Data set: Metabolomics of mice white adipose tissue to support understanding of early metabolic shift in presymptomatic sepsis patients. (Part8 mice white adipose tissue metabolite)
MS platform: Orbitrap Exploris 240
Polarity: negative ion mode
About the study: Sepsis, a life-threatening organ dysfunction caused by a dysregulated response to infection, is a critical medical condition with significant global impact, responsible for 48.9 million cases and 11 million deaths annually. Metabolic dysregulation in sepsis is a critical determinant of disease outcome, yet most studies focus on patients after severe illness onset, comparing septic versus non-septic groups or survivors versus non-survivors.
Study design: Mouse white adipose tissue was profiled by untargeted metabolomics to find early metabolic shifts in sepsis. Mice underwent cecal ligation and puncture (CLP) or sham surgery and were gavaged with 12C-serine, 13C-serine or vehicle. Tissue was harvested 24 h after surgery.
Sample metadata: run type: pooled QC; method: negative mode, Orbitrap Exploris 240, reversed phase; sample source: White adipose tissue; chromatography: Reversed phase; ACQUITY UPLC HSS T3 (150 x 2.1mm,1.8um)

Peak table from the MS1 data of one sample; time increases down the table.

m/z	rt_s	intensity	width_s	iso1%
739.422	445	9.1e4	3	-
383.965	445	8.6e4	3	-
671.435	445	8.5e4	3	-
688.426	445	7.1e4	3	-
661.407	445	6.8e4	3	-
398.939	445	5.7e4	3	-
102.934	445	5.7e4	8	-
243.036	445	5.3e4	3	-
242.038	445	5.2e4	4	-
524.870	445	5.0e4	3	-
251.129	447	4.7e4	3	-
257.140	447	3.6e4	5	-
405.925	447	3.5e4	9	-
269.140	448	7.7e4	7	-
431.030	448	6.9e4	5	-
403.198	448	3.8e4	3	-
313.112	448	3.7e4	3	-
152.035	449	5.5e4	3	-
102.934	449	5.1e4	5	-
165.979	450	1.5e5	3	-
159.103	450	5.7e4	3	-
168.103	451	6.2e4	3	-
435.958	452	9.5e4	2	-
185.118	453	9.4e4	3	-
188.951	453	1.7e5	3	-
190.949	453	1.1e5	2	-
144.962	453	9.7e4	3	-
283.155	453	8.1e4	3	-
294.066	453	7.1e4	3	-
102.934	453	5.7e4	4	-
389.948	454	7.1e4	11	-
417.213	455	7.1e4	3	-
134.988	456	1.8e5	3	-
345.155	456	9.0e4	3	-
152.035	456	9.0e4	3	-
287.150	456	6.5e4	3	-
616.768	456	3.4e4	19	-
601.762	457	8.3e4	76	-
403.954	458	5.3e4	9	-
221.082	459	6.8e4	3	-
239.129	459	3.2e4	8	-
399.977	459	1.9e5	9	15
452.923	459	4.0e4	28	-
514.893	459	3.4e4	26	-
309.857	459	3.2e4	24	-
498.785	460	3.4e4	7	-
576.861	460	3.2e4	27	-
413.191	461	5.8e4	3	-
505.049	461	4.3e4	7	-
442.167	461	3.3e4	13	-
299.198	461	2.1e5	3	-
431.229	461	1.6e5	3	-
384.861	461	8.8e4	32	-
112.988	461	6.6e4	7	-
373.045	461	4.9e4	4	-
172.894	461	4.4e4	8	-
241.145	461	4.1e4	7	-
299.044	464	1.5e5	3	-
199.134	464	1.3e5	3	-
249.113	464	8.4e4	3	-
377.070	464	8.4e4	3	-
489.973	464	8.1e4	7	-
173.118	464	7.4e4	5	-
433.104	464	6.3e4	3	-
690.750	464	4.4e4	68	-
738.767	464	4.0e4	6	-
330.899	464	3.9e4	30	-
371.104	464	3.4e4	3	-
281.027	465	1.9e5	2	-
411.979	465	1.6e5	3	-
429.051	465	1.4e5	4	-
315.058	465	1.2e5	4	-
223.028	465	1.1e5	3	-
481.962	465	8.5e4	5	-
329.233	465	7.5e4	5	-
457.983	465	7.4e4	5	-
102.934	465	6.7e4	12	-
368.977	465	5.9e4	4	-
227.129	465	4.8e4	5	-
440.041	465	4.2e4	4	-
532.789	465	4.1e4	13	-
477.973	465	3.6e4	4	-
390.872	465	3.3e4	16	-
511.819	465	3.2e4	14	-
744.784	465	3.2e4	31	-
678.797	465	3.3e4	23	-
416.207	466	8.5e4	3	-
127.942	466	4.9e4	19	-
171.947	466	4.3e4	21	-
237.931	466	3.6e4	13	-
175.962	466	3.5e4	5	-
384.161	467	1.4e5	5	-
130.937	467	1.1e5	7	-
129.976	467	1.1e5	105	-
219.951	467	7.6e4	11	-
327.164	467	4.5e4	6	-
147.947	467	4.3e4	48	-
228.908	467	3.7e4	13	-
83.931	467	3.4e4	17	-
253.145	467	1.0e5	3	-
